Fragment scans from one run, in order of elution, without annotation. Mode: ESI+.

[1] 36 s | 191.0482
(72.938 40); (80.945 45); (101.964 41); (105.963 163); (113.964 43)
(116.966 326); (117.995 217); (121.991 104); (129.959 154); (136.006 44)
(139.982 541); (145.990 272); (147.969 60); (149.953 66); (149.966 46)
(154.969 78); (164.001 88); (167.977 999)

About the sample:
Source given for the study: AH 48
Instrument: Q Exactive
Project: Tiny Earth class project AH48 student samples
